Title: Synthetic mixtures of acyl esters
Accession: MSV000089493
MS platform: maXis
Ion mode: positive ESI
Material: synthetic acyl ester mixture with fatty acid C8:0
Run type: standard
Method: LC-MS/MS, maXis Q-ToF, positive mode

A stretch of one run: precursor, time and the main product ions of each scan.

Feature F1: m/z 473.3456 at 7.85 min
mass | INTENSITY
---: | ---:
249.177 | 4
471.326 | 6
473.346 | 100

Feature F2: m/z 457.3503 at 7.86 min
mass | INTENSITY
---: | ---:
181.083 | 4
209.078 | 8
457.351 | 100

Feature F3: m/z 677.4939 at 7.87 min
mass | INTENSITY
---: | ---:
197.079 | 6
247.240 | 5
307.183 | 9
507.366 | 10
619.471 | 5
674.480 | 8
677.487 | 100

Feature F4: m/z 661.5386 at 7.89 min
mass | INTENSITY
---: | ---:
209.082 | 1
383.139 | 1
439.208 | 1
495.268 | 1
496.270 | 1
551.325 | 1
608.377 | 1
658.459 | 1
659.533 | 1
661.538 | 100

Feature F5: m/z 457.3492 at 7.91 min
mass | INTENSITY
---: | ---:
179.107 | 4
181.080 | 4
183.063 | 3
255.118 | 4
457.349 | 100

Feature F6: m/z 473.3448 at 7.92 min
mass | INTENSITY
---: | ---:
223.100 | 3
471.335 | 9
473.345 | 100

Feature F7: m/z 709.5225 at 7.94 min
mass | INTENSITY
---: | ---:
193.083 | 3
209.078 | 5
237.113 | 5
251.087 | 3
267.119 | 3
351.180 | 3
565.421 | 3
706.534 | 11
707.379 | 3
707.488 | 38
709.523 | 100

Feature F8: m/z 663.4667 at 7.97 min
mass | INTENSITY
---: | ---:
151.118 | 4
165.166 | 4
177.085 | 4
221.116 | 4
245.225 | 4
263.236 | 9
495.269 | 7
503.451 | 7
516.437 | 7
605.473 | 7
660.556 | 9
661.479 | 6
661.541 | 11
663.465 | 100

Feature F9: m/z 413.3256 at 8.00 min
mass | INTENSITY
---: | ---:
179.069 | 5
181.082 | 6
237.105 | 5
413.324 | 100

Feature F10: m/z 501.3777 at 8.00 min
mass | INTENSITY
---: | ---:
197.115 | 3
281.130 | 3
499.369 | 4
501.376 | 100

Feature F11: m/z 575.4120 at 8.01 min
mass | INTENSITY
---: | ---:
233.114 | 2
237.118 | 2
573.402 | 4
573.497 | 4
575.412 | 100

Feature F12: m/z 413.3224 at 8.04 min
mass | INTENSITY
---: | ---:
179.100 | 4
411.199 | 6
413.324 | 100

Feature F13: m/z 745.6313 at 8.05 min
mass | INTENSITY
---: | ---:
189.088 | 5
251.128 | 4
281.138 | 5
491.410 | 5
601.451 | 4
743.592 | 4
743.657 | 4
745.628 | 100

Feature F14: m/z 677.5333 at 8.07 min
mass | INTENSITY
---: | ---:
167.105 | 6
197.078 | 7
277.143 | 6
323.221 | 8
351.179 | 7
391.277 | 7
589.515 | 20
590.520 | 8
675.498 | 6
677.528 | 100

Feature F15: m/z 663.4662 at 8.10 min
mass | INTENSITY
---: | ---:
219.140 | 5
379.283 | 66
380.288 | 14
439.210 | 5
495.261 | 6
521.418 | 45
522.423 | 15
660.556 | 11
661.303 | 5
661.346 | 6
661.538 | 73
663.464 | 100

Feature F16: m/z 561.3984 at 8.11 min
mass | INTENSITY
---: | ---:
182.088 | 3
255.116 | 3
559.388 | 5
559.443 | 4
561.395 | 100

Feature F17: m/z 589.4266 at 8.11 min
mass | INTENSITY
---: | ---:
177.091 | 4
329.162 | 6
587.415 | 5
587.494 | 8
589.427 | 100

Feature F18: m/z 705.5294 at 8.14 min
mass | INTENSITY
---: | ---:
165.090 | 5
181.085 | 6
197.078 | 8
209.076 | 9
307.190 | 22
309.202 | 7
323.220 | 5
329.156 | 8
379.309 | 5
393.338 | 6
447.345 | 16
535.396 | 11
561.414 | 11
562.412 | 5
617.539 | 14
703.552 | 7
705.529 | 100

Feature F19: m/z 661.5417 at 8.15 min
mass | INTENSITY
---: | ---:
181.084 | 7
197.075 | 5
267.131 | 5
279.166 | 5
321.239 | 10
323.256 | 6
379.286 | 9
495.269 | 6
517.424 | 24
521.418 | 13
607.389 | 6
659.471 | 5
659.558 | 36
661.540 | 100

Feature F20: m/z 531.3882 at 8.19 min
mass | INTENSITY
---: | ---:
221.116 | 2
347.294 | 2
529.375 | 4
529.454 | 2
531.386 | 100

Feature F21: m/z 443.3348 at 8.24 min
mass | INTENSITY
---: | ---:
193.085 | 2
195.099 | 2
237.111 | 2
251.130 | 2
255.124 | 3
441.273 | 3
441.324 | 3
443.334 | 100

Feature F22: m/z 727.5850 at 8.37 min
mass | INTENSITY
---: | ---:
181.085 | 3
195.100 | 2
295.154 | 2
303.229 | 5
323.145 | 2
335.184 | 2
367.177 | 2
369.189 | 2
447.344 | 36
448.348 | 13
583.470 | 19
584.471 | 8
685.433 | 4
724.555 | 2
725.577 | 3
727.584 | 100

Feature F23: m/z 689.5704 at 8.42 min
mass | INTENSITY
---: | ---:
181.081 | 1
193.083 | 1
195.099 | 1
211.093 | 1
237.109 | 1
311.148 | 1
329.162 | 1
407.314 | 32
408.320 | 8
409.320 | 1
503.405 | 1
545.455 | 5
546.448 | 2
603.536 | 1
686.429 | 1
687.363 | 1
687.553 | 2
689.570 | 100

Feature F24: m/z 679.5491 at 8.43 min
mass | INTENSITY
---: | ---:
223.094 | 4
237.110 | 6
355.279 | 4
391.253 | 4
535.434 | 65
536.442 | 23
537.446 | 3
677.355 | 3
677.482 | 42
677.542 | 13
679.546 | 100

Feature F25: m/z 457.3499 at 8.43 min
mass | INTENSITY
---: | ---:
197.079 | 6
209.074 | 3
255.122 | 6
267.121 | 4
269.130 | 3
457.351 | 100

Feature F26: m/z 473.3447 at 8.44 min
mass | INTENSITY
---: | ---:
471.339 | 6
473.345 | 100

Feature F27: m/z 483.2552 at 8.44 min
mass | INTENSITY
---: | ---:
177.093 | 30
181.081 | 60
193.086 | 53
195.097 | 70
209.078 | 100
221.117 | 44
223.097 | 32
237.108 | 58
263.136 | 28
351.174 | 40
481.254 | 46

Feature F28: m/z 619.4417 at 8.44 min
mass | INTENSITY
---: | ---:
197.082 | 2
295.150 | 2
307.190 | 5
311.151 | 3
337.121 | 2
353.958 | 3
393.294 | 2
415.977 | 2
477.986 | 4
540.013 | 7
541.003 | 3
558.016 | 3
617.352 | 2
617.429 | 3
617.506 | 2
619.442 | 100

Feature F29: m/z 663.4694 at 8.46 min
mass | INTENSITY
---: | ---:
661.537 | 100
663.467 | 30

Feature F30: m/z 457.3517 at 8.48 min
mass | INTENSITY
---: | ---:
197.077 | 4
267.127 | 3
457.350 | 100

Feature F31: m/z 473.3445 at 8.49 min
mass | INTENSITY
---: | ---:
181.083 | 4
197.079 | 3
209.078 | 3
251.126 | 3
255.126 | 4
305.153 | 4
471.332 | 8
473.347 | 100

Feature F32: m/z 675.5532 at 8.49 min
mass | INTENSITY
---: | ---:
337.235 | 9
338.236 | 2
351.250 | 10
352.255 | 2
447.342 | 5
529.423 | 21
530.429 | 8
531.432 | 5
673.537 | 100
675.552 | 49

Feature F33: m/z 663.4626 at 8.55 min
mass | INTENSITY
---: | ---:
191.069 | 5
193.084 | 6
211.094 | 4
237.109 | 4
323.257 | 34
324.262 | 5
661.378 | 5
661.457 | 8
661.574 | 100
663.468 | 89

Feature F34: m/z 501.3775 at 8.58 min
mass | INTENSITY
---: | ---:
177.087 | 4
181.081 | 4
193.084 | 4
197.081 | 4
499.261 | 3
501.376 | 100

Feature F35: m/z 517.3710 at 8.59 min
mass | INTENSITY
---: | ---:
317.204 | 3
515.357 | 11
515.452 | 5
517.372 | 100

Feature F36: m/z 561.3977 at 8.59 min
mass | INTENSITY
---: | ---:
223.095 | 3
237.110 | 4
501.359 | 4
559.392 | 4
559.423 | 7
561.400 | 100

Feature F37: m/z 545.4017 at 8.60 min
mass | INTENSITY
---: | ---:
181.086 | 4
195.100 | 5
293.141 | 3
543.314 | 4
543.375 | 6
545.404 | 100

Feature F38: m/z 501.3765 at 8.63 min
mass | INTENSITY
---: | ---:
181.083 | 7
197.077 | 4
251.123 | 3
313.160 | 5
499.275 | 5
499.358 | 7
501.377 | 100

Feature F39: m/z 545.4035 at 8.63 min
mass | INTENSITY
---: | ---:
255.115 | 4
543.390 | 4
545.403 | 100

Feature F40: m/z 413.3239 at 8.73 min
mass | INTENSITY
---: | ---:
209.079 | 7
221.115 | 4
411.233 | 4
413.324 | 100

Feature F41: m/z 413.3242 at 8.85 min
mass | INTENSITY
---: | ---:
181.083 | 5
223.094 | 9
413.323 | 100

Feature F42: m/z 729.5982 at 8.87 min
mass | INTENSITY
---: | ---:
181.079 | 2
265.141 | 2
303.228 | 3
305.247 | 2
369.180 | 2
447.340 | 15
448.346 | 5
449.359 | 19
450.364 | 6
585.482 | 18
586.489 | 7
587.494 | 2
685.436 | 2
726.682 | 2
727.578 | 2
727.643 | 3
729.599 | 100

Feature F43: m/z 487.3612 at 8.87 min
mass | INTENSITY
---: | ---:
195.102 | 2
485.331 | 3
487.360 | 100

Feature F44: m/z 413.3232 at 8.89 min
mass | INTENSITY
---: | ---:
217.111 | 5
413.323 | 100

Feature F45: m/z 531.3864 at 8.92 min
mass | INTENSITY
---: | ---:
197.076 | 2
283.266 | 2
529.321 | 3
529.372 | 5
531.387 | 100

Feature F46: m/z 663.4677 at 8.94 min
mass | INTENSITY
---: | ---:
181.083 | 5
237.110 | 4
290.249 | 5
323.144 | 4
495.258 | 5
660.558 | 27
661.391 | 4
661.432 | 4
661.550 | 20
663.467 | 100

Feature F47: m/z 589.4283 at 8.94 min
mass | INTENSITY
---: | ---:
181.089 | 5
193.084 | 7
195.097 | 5
329.158 | 11
531.404 | 4
587.489 | 8
589.431 | 100

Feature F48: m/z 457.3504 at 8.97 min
mass | INTENSITY
---: | ---:
181.082 | 3
183.062 | 3
267.125 | 4
457.350 | 100

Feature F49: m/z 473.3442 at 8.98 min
mass | INTENSITY
---: | ---:
471.328 | 6
473.346 | 100

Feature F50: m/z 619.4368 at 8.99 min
mass | INTENSITY
---: | ---:
181.088 | 3
237.110 | 4
291.112 | 3
293.176 | 3
393.969 | 4
413.976 | 4
415.973 | 3
475.987 | 3
477.998 | 3
540.012 | 13
558.023 | 4
617.334 | 4
617.428 | 3
619.440 | 100

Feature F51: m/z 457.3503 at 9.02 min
mass | INTENSITY
---: | ---:
197.078 | 4
209.078 | 6
218.908 | 4
455.260 | 3
457.349 | 100

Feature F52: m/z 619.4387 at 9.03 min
mass | INTENSITY
---: | ---:
223.091 | 3
295.139 | 3
391.217 | 3
413.979 | 3
475.989 | 5
477.990 | 3
540.006 | 12
558.011 | 5
617.362 | 3
617.427 | 5
617.531 | 3
619.440 | 100

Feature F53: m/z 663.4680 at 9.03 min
mass | INTENSITY
---: | ---:
197.077 | 4
249.145 | 5
393.295 | 6
439.203 | 4
517.424 | 8
660.549 | 11
661.462 | 9
661.545 | 55
663.466 | 100

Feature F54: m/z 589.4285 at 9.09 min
mass | INTENSITY
---: | ---:
253.110 | 3
587.293 | 5
587.413 | 4
587.505 | 5
589.429 | 100

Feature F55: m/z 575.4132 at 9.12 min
mass | INTENSITY
---: | ---:
191.069 | 2
255.119 | 4
329.160 | 2
572.516 | 2
573.344 | 3
573.400 | 2
573.442 | 3
573.487 | 3
575.413 | 100

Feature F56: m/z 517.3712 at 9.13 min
mass | INTENSITY
---: | ---:
193.076 | 4
197.080 | 5
253.103 | 3
515.356 | 6
517.373 | 100

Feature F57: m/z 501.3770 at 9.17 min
mass | INTENSITY
---: | ---:
181.085 | 4
183.064 | 4
223.090 | 3
237.119 | 3
295.145 | 3
499.251 | 4
499.327 | 3
501.376 | 100

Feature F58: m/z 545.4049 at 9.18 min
mass | INTENSITY
---: | ---:
543.399 | 5
543.435 | 6
545.402 | 100

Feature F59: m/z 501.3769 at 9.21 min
mass | INTENSITY
---: | ---:
181.083 | 3
195.097 | 4
269.134 | 3
295.154 | 3
501.375 | 100

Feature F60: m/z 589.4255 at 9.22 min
mass | INTENSITY
---: | ---:
195.097 | 5
209.080 | 4
255.117 | 4
587.423 | 4
587.500 | 9
589.429 | 100

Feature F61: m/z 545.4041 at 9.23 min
mass | INTENSITY
---: | ---:
179.070 | 4
543.259 | 4
543.378 | 6
545.403 | 100

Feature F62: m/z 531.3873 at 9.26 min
mass | INTENSITY
---: | ---:
195.104 | 3
209.079 | 3
529.331 | 2
529.411 | 3
531.387 | 100

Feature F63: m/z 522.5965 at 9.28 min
mass | INTENSITY
---: | ---:
193.086 | 5
197.076 | 4
205.084 | 4
223.090 | 4
251.123 | 5
295.116 | 5
295.149 | 5
519.341 | 6
522.598 | 100

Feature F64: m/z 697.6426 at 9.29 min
mass | INTENSITY
---: | ---:
181.088 | 5
193.081 | 5
223.092 | 5
237.105 | 5
267.123 | 5
313.135 | 6
323.146 | 6
353.163 | 5
365.267 | 6
379.283 | 41
380.287 | 5
557.462 | 8
659.525 | 6
694.474 | 9
695.474 | 8
697.647 | 100

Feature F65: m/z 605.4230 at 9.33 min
mass | INTENSITY
---: | ---:
165.052 | 5
603.413 | 13
605.424 | 100

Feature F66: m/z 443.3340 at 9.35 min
mass | INTENSITY
---: | ---:
181.084 | 4
193.085 | 2
197.083 | 2
209.081 | 3
237.112 | 3
359.030 | 3
441.317 | 5
443.334 | 100

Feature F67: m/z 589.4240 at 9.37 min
mass | INTENSITY
---: | ---:
209.081 | 4
587.394 | 5
587.492 | 5
587.532 | 5
589.426 | 100

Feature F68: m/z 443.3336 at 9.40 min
mass | INTENSITY
---: | ---:
183.061 | 2
193.082 | 3
255.118 | 3
261.135 | 3
295.151 | 2
441.213 | 2
441.275 | 3
443.334 | 100

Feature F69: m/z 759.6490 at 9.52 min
mass | INTENSITY
---: | ---:
181.086 | 5
195.101 | 4
491.406 | 6
739.676 | 2
756.694 | 4
757.380 | 3
759.645 | 100

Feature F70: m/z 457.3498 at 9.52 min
mass | INTENSITY
---: | ---:
255.123 | 4
295.161 | 4
305.177 | 3
455.237 | 4
455.338 | 5
457.352 | 100

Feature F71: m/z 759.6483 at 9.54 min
mass | INTENSITY
---: | ---:
195.099 | 2
491.414 | 4
492.417 | 1
759.649 | 100

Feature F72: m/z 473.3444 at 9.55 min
mass | INTENSITY
---: | ---:
255.118 | 4
471.332 | 7
473.347 | 100

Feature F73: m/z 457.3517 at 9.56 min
mass | INTENSITY
---: | ---:
181.086 | 5
197.081 | 11
209.080 | 6
261.130 | 4
267.123 | 4
455.330 | 5
457.351 | 100

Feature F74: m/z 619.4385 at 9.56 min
mass | INTENSITY
---: | ---:
181.084 | 3
325.161 | 2
329.155 | 2
352.942 | 3
416.962 | 2
475.999 | 2
477.979 | 2
540.008 | 8
558.018 | 3
617.349 | 3
617.412 | 4
617.559 | 3
619.438 | 100
